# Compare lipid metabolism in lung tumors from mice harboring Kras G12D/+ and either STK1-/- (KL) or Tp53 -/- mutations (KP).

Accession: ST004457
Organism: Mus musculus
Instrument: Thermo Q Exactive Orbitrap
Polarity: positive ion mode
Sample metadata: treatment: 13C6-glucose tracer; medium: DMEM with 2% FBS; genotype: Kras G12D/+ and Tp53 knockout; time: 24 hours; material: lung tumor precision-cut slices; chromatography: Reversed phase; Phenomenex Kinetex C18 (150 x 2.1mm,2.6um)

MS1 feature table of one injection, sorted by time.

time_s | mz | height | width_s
674 | 857.565 | 8.1e5 | 12
674 | 1001.836 | 6.7e5 | 9
674 | 647.422 | 6.4e5 | 3
675 | 951.820 | 5.8e6 | 30
675 | 893.584 | 4.5e6 | 6
675 | 1750.121 | 3.4e6 | 5
675 | 662.475 | 1.2e6 | 9
675 | 889.620 | 1.0e6 | 7
675 | 603.293 | 8.3e5 | 7
675 | 740.562 | 8.1e5 | 5
676 | 910.610 | 5.6e6 | 6
676 | 975.820 | 3.3e6 | 47
676 | 896.594 | 2.6e6 | 7
676 | 872.595 | 1.2e6 | 6
676 | 882.571 | 1.2e6 | 6
676 | 1767.148 | 9.2e5 | 5
676 | 936.801 | 8.6e5 | 17
676 | 885.580 | 6.8e5 | 5
676 | 1774.122 | 6.7e6 | 5
676 | 930.790 | 6.3e6 | 54
676 | 909.545 | 5.9e6 | 8
676 | 913.620 | 3.2e6 | 6
676 | 955.833 | 2.0e6 | 27
676 | 1791.147 | 1.4e6 | 5
676 | 743.572 | 1.4e6 | 4
676 | 852.554 | 1.1e6 | 5
676 | 886.823 | 1.0e6 | 51
676 | 741.565 | 9.8e5 | 4
676 | 742.568 | 9.6e5 | 3
676 | 737.551 | 9.2e5 | 3
676 | 859.580 | 7.2e5 | 10
676 | 827.663 | 6.5e5 | 7
676 | 906.791 | 6.4e5 | 20
677 | 1649.084 | 1.3e6 | 12
677 | 972.791 | 9.9e5 | 10
677 | 979.833 | 7.2e5 | 4
677 | 809.605 | 3.8e6 | 6
677 | 692.593 | 1.1e6 | 4
677 | 915.811 | 7.6e5 | 20
677 | 745.579 | 7.5e5 | 4
678 | 620.566 | 6.8e6 | 9
678 | 675.589 | 4.8e6 | 5
678 | 870.754 | 3.7e6 | 49
678 | 954.830 | 3.1e6 | 28
678 | 734.569 | 1.8e6 | 6
678 | 856.569 | 1.6e6 | 5
678 | 787.567 | 1.6e6 | 5
678 | 885.607 | 1.4e6 | 7
678 | 860.806 | 1.2e6 | 21
678 | 786.564 | 1.1e6 | 6
678 | 1726.113 | 8.3e5 | 8
678 | 531.547 | 8.2e5 | 4
678 | 832.570 | 3.7e6 | 9
678 | 794.553 | 3.1e6 | 6
678 | 805.574 | 2.3e6 | 7
678 | 512.197 | 2.1e6 | 12
678 | 977.827 | 2.1e6 | 50
678 | 784.557 | 1.7e6 | 3
678 | 828.553 | 1.5e6 | 6
678 | 857.778 | 1.1e6 | 53
678 | 799.583 | 1.1e6 | 4
678 | 774.712 | 9.3e5 | 39
678 | 798.565 | 8.9e5 | 4
678 | 822.564 | 7.7e5 | 5
678 | 609.554 | 7.5e5 | 9
678 | 513.537 | 7.4e5 | 5
679 | 1723.101 | 1.6e6 | 5
679 | 649.401 | 1.4e6 | 4
679 | 1262.818 | 8.1e5 | 8
679 | 791.582 | 8.0e5 | 7
679 | 864.792 | 7.1e5 | 20
679 | 930.846 | 6.7e5 | 5
679 | 727.575 | 3.8e6 | 5
679 | 840.575 | 2.5e6 | 4
679 | 906.821 | 1.8e6 | 18
679 | 789.574 | 1.7e6 | 10
679 | 1676.103 | 1.6e6 | 5
679 | 887.006 | 1.3e6 | 6
679 | 872.761 | 1.2e6 | 6
679 | 874.625 | 1.2e6 | 6
679 | 846.594 | 8.9e5 | 5
679 | 706.568 | 7.8e5 | 5
679 | 520.508 | 7.1e5 | 8
679 | 923.780 | 7.1e5 | 11
679 | 688.527 | 6.6e5 | 4
679 | 565.519 | 6.3e5 | 3
680 | 766.539 | 1.6e6 | 6
680 | 813.976 | 1.3e6 | 5
680 | 859.758 | 1.2e6 | 21
680 | 874.665 | 1.0e6 | 4
680 | 745.548 | 9.3e5 | 11
680 | 1773.003 | 7.3e5 | 5
680 | 856.595 | 2.1e6 | 6
680 | 657.234 | 1.8e6 | 8
680 | 700.549 | 1.3e6 | 6
680 | 844.614 | 1.2e6 | 4
680 | 1261.815 | 1.1e6 | 5
680 | 823.548 | 9.7e5 | 4
680 | 1651.094 | 7.3e5 | 13
680 | 797.591 | 6.9e5 | 6
680 | 970.719 | 6.7e5 | 10
681 | 760.558 | 6.2e6 | 5
681 | 762.564 | 4.2e6 | 5
681 | 819.584 | 3.2e6 | 5
681 | 764.571 | 2.7e6 | 5
681 | 835.580 | 2.3e6 | 14
681 | 799.547 | 2.2e6 | 5
681 | 873.622 | 2.1e6 | 6
681 | 1699.101 | 2.1e6 | 6
681 | 802.558 | 1.5e6 | 5
681 | 699.546 | 1.5e6 | 6
681 | 1026.693 | 1.4e6 | 5
681 | 1675.101 | 1.2e6 | 7
681 | 806.576 | 9.8e5 | 5
681 | 823.598 | 9.4e5 | 4
681 | 859.530 | 9.2e5 | 9
681 | 1000.832 | 8.0e5 | 48
681 | 820.548 | 7.1e5 | 5
681 | 800.602 | 6.8e5 | 6
681 | 838.579 | 6.5e5 | 2
681 | 775.548 | 6.7e6 | 9
681 | 719.532 | 1.4e6 | 4
682 | 816.575 | 5.1e6 | 5
682 | 913.580 | 3.7e6 | 6
682 | 765.574 | 3.4e6 | 5
682 | 795.584 | 1.8e6 | 5
682 | 1484.069 | 7.9e5 | 4
682 | 851.563 | 6.7e5 | 10
682 | 930.606 | 6.5e6 | 6
682 | 716.522 | 5.8e6 | 6
682 | 761.561 | 5.3e6 | 5
682 | 798.594 | 5.0e6 | 7
682 | 763.567 | 4.7e6 | 5
682 | 745.587 | 3.8e6 | 8
682 | 662.511 | 2.7e6 | 6
682 | 1624.079 | 1.7e6 | 6
682 | 916.589 | 1.6e6 | 4
682 | 1600.079 | 1.4e6 | 6
682 | 820.587 | 1.3e6 | 7
682 | 736.491 | 1.1e6 | 6
682 | 858.525 | 9.6e5 | 10
682 | 790.579 | 8.5e5 | 4
683 | 813.573 | 4.6e6 | 4
683 | 796.548 | 3.1e6 | 5
683 | 834.525 | 3.0e6 | 10
683 | 656.560 | 2.5e6 | 5
683 | 1463.079 | 1.9e6 | 6
683 | 822.594 | 1.9e6 | 5
683 | 933.616 | 1.7e6 | 6
683 | 782.575 | 1.6e6 | 12
683 | 778.557 | 9.3e5 | 4
683 | 797.530 | 8.3e5 | 5
683 | 750.564 | 6.9e6 | 6
683 | 865.795 | 2.5e6 | 24
683 | 1460.068 | 1.9e6 | 4
683 | 923.637 | 1.2e6 | 5
683 | 1648.079 | 7.8e5 | 8
683 | 901.726 | 7.0e5 | 4
684 | 753.574 | 4.8e6 | 5
684 | 897.019 | 6.7e5 | 6
684 | 664.528 | 4.0e6 | 6
684 | 752.519 | 3.9e6 | 8
684 | 715.501 | 1.0e6 | 4
684 | 1281.841 | 6.5e5 | 6
685 | 688.491 | 6.9e6 | 7
685 | 712.491 | 3.1e6 | 5
685 | 591.534 | 2.9e6 | 7
685 | 691.501 | 1.6e6 | 5
685 | 772.547 | 1.2e6 | 7
685 | 920.632 | 6.8e5 | 5
685 | 715.575 | 4.1e6 | 6
685 | 862.785 | 2.4e6 | 20
685 | 768.580 | 2.4e6 | 5
685 | 531.462 | 9.5e5 | 17
685 | 814.606 | 9.2e5 | 12
685 | 825.694 | 8.6e5 | 7
685 | 780.574 | 8.5e5 | 3
685 | 823.989 | 7.5e5 | 6
686 | 785.606 | 5.1e6 | 5
686 | 784.585 | 3.0e6 | 4
686 | 534.488 | 1.4e6 | 4
686 | 907.637 | 9.4e5 | 4
686 | 816.618 | 8.2e5 | 6
686 | 673.589 | 6.9e5 | 6
686 | 842.589 | 6.8e5 | 5
687 | 632.560 | 4.9e6 | 5
687 | 909.616 | 3.5e6 | 5
687 | 781.574 | 3.4e6 | 7
687 | 889.796 | 2.3e6 | 15
687 | 747.536 | 2.2e6 | 6
687 | 932.769 | 2.0e6 | 36
687 | 594.545 | 8.7e5 | 7
687 | 861.810 | 8.6e5 | 4
687 | 738.543 | 7.9e5 | 6
687 | 912.801 | 7.3e5 | 18
687 | 892.590 | 2.5e6 | 5
687 | 858.754 | 1.9e6 | 24
687 | 818.593 | 1.1e6 | 7
687 | 850.559 | 1.1e6 | 12
687 | 815.613 | 9.3e5 | 4
688 | 564.429 | 1.7e6 | 4
688 | 1255.789 | 9.4e5 | 6
688 | 929.756 | 8.8e5 | 5
688 | 908.641 | 6.5e5 | 5
688 | 817.625 | 6.3e5 | 6
688 | 746.533 | 4.9e6 | 8
688 | 762.506 | 4.5e6 | 5
688 | 646.582 | 3.5e6 | 4
688 | 579.534 | 2.5e6 | 5
688 | 691.574 | 1.3e6 | 4
688 | 933.772 | 1.3e6 | 21
688 | 946.786 | 1.0e6 | 6
688 | 826.535 | 6.7e5 | 4
688 | 761.515 | 6.3e5 | 13
689 | 835.622 | 2.2e6 | 4
689 | 742.537 | 2.1e6 | 16
689 | 516.426 | 1.4e6 | 5
689 | 802.535 | 1.1e6 | 5
689 | 912.625 | 7.9e5 | 5
689 | 589.555 | 6.7e5 | 4
689 | 776.543 | 5.3e6 | 7
689 | 765.516 | 2.3e6 | 5
689 | 897.584 | 1.7e6 | 5
689 | 637.556 | 1.4e6 | 5
689 | 894.601 | 1.2e6 | 5
689 | 918.605 | 1.1e6 | 4
689 | 882.583 | 9.2e5 | 4
689 | 617.551 | 7.5e5 | 9
689 | 540.498 | 6.7e5 | 6
690 | 878.569 | 5.8e6 | 4
690 | 641.550 | 1.2e6 | 4
690 | 1564.114 | 1.2e6 | 10
690 | 1510.084 | 7.5e5 | 3
690 | 688.528 | 2.5e6 | 13
690 | 1513.100 | 2.0e6 | 4
690 | 1427.140 | 1.8e6 | 3
690 | 1507.121 | 1.4e6 | 5
690 | 1477.094 | 8.6e5 | 3
690 | 831.590 | 8.6e5 | 6
690 | 849.585 | 7.0e5 | 5
691 | 881.577 | 1.3e6 | 5
691 | 614.559 | 1.1e6 | 7
691 | 779.589 | 1.0e6 | 6
691 | 1486.131 | 6.1e6 | 4
691 | 1433.106 | 3.5e6 | 4
691 | 873.584 | 2.8e6 | 5
691 | 741.515 | 2.1e6 | 10
691 | 741.530 | 1.1e6 | 5
691 | 864.639 | 9.2e5 | 4
691 | 1591.129 | 6.2e5 | 3
692 | 681.523 | 5.1e6 | 5
692 | 711.599 | 3.5e6 | 5
692 | 709.595 | 3.0e6 | 4
692 | 1441.076 | 1.8e6 | 3
692 | 636.497 | 1.7e6 | 6
692 | 717.622 | 1.6e6 | 5
692 | 870.600 | 1.0e6 | 5
692 | 1515.153 | 9.4e5 | 3
692 | 772.513 | 7.2e5 | 6
692 | 713.608 | 2.8e6 | 6
692 | 613.555 | 1.9e6 | 6
692 | 1557.136 | 1.7e6 | 4
692 | 748.549 | 1.2e6 | 6
692 | 1519.123 | 9.5e5 | 5
692 | 685.566 | 7.8e5 | 6
693 | 1511.137 | 2.4e6 | 4
693 | 827.562 | 7.1e5 | 8
693 | 962.041 | 6.7e5 | 3
693 | 658.238 | 6.3e5 | 4
693 | 717.514 | 2.4e6 | 5
693 | 712.527 | 2.1e6 | 5
693 | 1514.148 | 1.3e6 | 4
693 | 774.595 | 9.8e5 | 4
693 | 1365.098 | 8.7e5 | 2
693 | 1569.145 | 7.7e5 | 4
694 | 865.580 | 5.2e6 | 5
694 | 882.606 | 4.8e6 | 6
694 | 1418.135 | 3.0e6 | 4
694 | 582.544 | 3.0e6 | 4
694 | 868.590 | 1.9e6 | 5
694 | 1536.145 | 1.2e6 | 3
694 | 1565.116 | 1.1e6 | 7
694 | 776.581 | 1.0e6 | 5
694 | 1424.068 | 8.0e5 | 5
694 | 763.546 | 7.0e5 | 3
694 | 1431.180 | 6.8e5 | 3
694 | 666.507 | 6.4e5 | 11
694 | 700.573 | 6.5e6 | 5
694 | 1465.095 | 4.8e6 | 5
694 | 1462.085 | 4.2e6 | 7
694 | 688.582 | 3.7e6 | 5
694 | 792.554 | 3.0e6 | 4
694 | 520.508 | 2.3e6 | 5
694 | 885.616 | 2.2e6 | 6
694 | 1563.110 | 1.5e6 | 4
694 | 1534.140 | 1.2e6 | 3
694 | 795.563 | 1.2e6 | 6
694 | 1560.099 | 1.0e6 | 6
694 | 1533.137 | 7.6e5 | 4
694 | 810.526 | 6.9e5 | 3
695 | 682.562 | 2.3e6 | 5
695 | 1469.109 | 1.3e6 | 4
695 | 1486.084 | 4.1e6 | 4
695 | 1539.110 | 3.4e6 | 5
695 | 748.549 | 8.2e5 | 3
695 | 1367.059 | 7.7e5 | 4
695 | 1425.072 | 6.8e5 | 3
696 | 812.522 | 3.5e6 | 5
696 | 1536.101 | 2.3e6 | 6
696 | 815.532 | 1.6e6 | 5
696 | 689.532 | 1.2e6 | 13
696 | 762.543 | 1.1e6 | 6
696 | 702.579 | 9.5e5 | 5
696 | 875.507 | 8.8e5 | 5
696 | 695.533 | 8.7e5 | 7
696 | 860.314 | 8.6e5 | 7
696 | 801.977 | 8.1e5 | 5
696 | 601.519 | 6.7e5 | 7
696 | 735.635 | 5.4e6 | 5
696 | 1489.099 | 3.5e6 | 10
696 | 1436.071 | 2.2e6 | 5
696 | 826.559 | 1.5e6 | 8
696 | 918.605 | 1.4e6 | 7
696 | 764.542 | 1.2e6 | 9
696 | 1520.085 | 1.1e6 | 2
696 | 670.481 | 1.1e6 | 7
696 | 744.494 | 9.3e5 | 5
696 | 1474.081 | 8.7e5 | 11
696 | 538.519 | 7.7e5 | 6
697 | 932.622 | 6.2e6 | 6
697 | 512.197 | 3.1e6 | 7
697 | 607.557 | 2.9e6 | 9
697 | 658.576 | 2.5e6 | 6
697 | 1263.830 | 2.1e6 | 5
697 | 935.632 | 1.6e6 | 6
697 | 864.574 | 1.1e6 | 7
697 | 1478.099 | 9.7e5 | 6
697 | 1445.181 | 6.9e5 | 5
697 | 798.564 | 6.9e5 | 4
698 | 915.596 | 3.3e6 | 6
698 | 888.014 | 2.8e6 | 7
698 | 1500.102 | 8.7e5 | 5
698 | 733.958 | 8.4e5 | 2
698 | 824.752 | 7.5e5 | 6
698 | 771.563 | 6.5e6 | 5
698 | 738.542 | 5.5e6 | 5
698 | 1516.116 | 4.4e6 | 5
698 | 814.984 | 3.3e6 | 7
698 | 1775.019 | 1.2e6 | 7
698 | 802.559 | 9.5e5 | 5
698 | 536.165 | 9.0e5 | 4
698 | 742.537 | 6.5e5 | 5
698 | 769.599 | 6.2e5 | 6
699 | 664.491 | 5.9e6 | 5
699 | 608.560 | 5.8e6 | 9
699 | 1496.089 | 2.9e6 | 5
699 | 777.564 | 2.7e6 | 5
699 | 1450.085 | 1.9e6 | 5
699 | 1453.095 | 1.6e6 | 4
699 | 857.638 | 1.5e6 | 6
699 | 827.562 | 1.0e6 | 5
699 | 741.671 | 8.8e5 | 7
699 | 881.778 | 8.2e5 | 4
699 | 1602.096 | 7.7e5 | 3
699 | 1491.110 | 5.8e6 | 4
699 | 794.590 | 5.1e6 | 6
699 | 720.495 | 4.8e6 | 5
699 | 1488.100 | 4.1e6 | 5
699 | 657.235 | 3.9e6 | 6
699 | 641.303 | 2.7e6 | 5
699 | 1512.100 | 2.7e6 | 6
699 | 800.611 | 1.6e6 | 6
699 | 972.735 | 1.6e6 | 7
699 | 667.501 | 1.1e6 | 6
699 | 1565.126 | 9.6e5 | 5
699 | 797.601 | 7.3e5 | 3
699 | 513.201 | 6.8e5 | 7
700 | 736.584 | 5.0e6 | 4
700 | 1580.112 | 4.3e6 | 5
700 | 791.532 | 4.1e6 | 4
700 | 1628.963 | 1.2e6 | 6
700 | 1592.145 | 9.5e5 | 3
700 | 881.590 | 8.5e5 | 4
700 | 726.507 | 1.3e6 | 4
700 | 1175.815 | 7.1e5 | 4
700 | 922.776 | 6.6e5 | 7
701 | 690.544 | 3.5e6 | 6
701 | 631.566 | 3.4e6 | 5
701 | 837.595 | 2.8e6 | 7
701 | 908.622 | 1.9e6 | 5
701 | 702.506 | 1.6e6 | 4
701 | 542.541 | 1.1e6 | 4
701 | 858.754 | 1.0e6 | 7
701 | 678.543 | 9.5e5 | 4
701 | 605.527 | 7.3e5 | 5
701 | 774.564 | 7.0e5 | 6
701 | 740.558 | 6.7e6 | 5
701 | 767.531 | 5.2e6 | 5
701 | 524.530 | 1.8e6 | 5
701 | 672.496 | 1.4e6 | 9
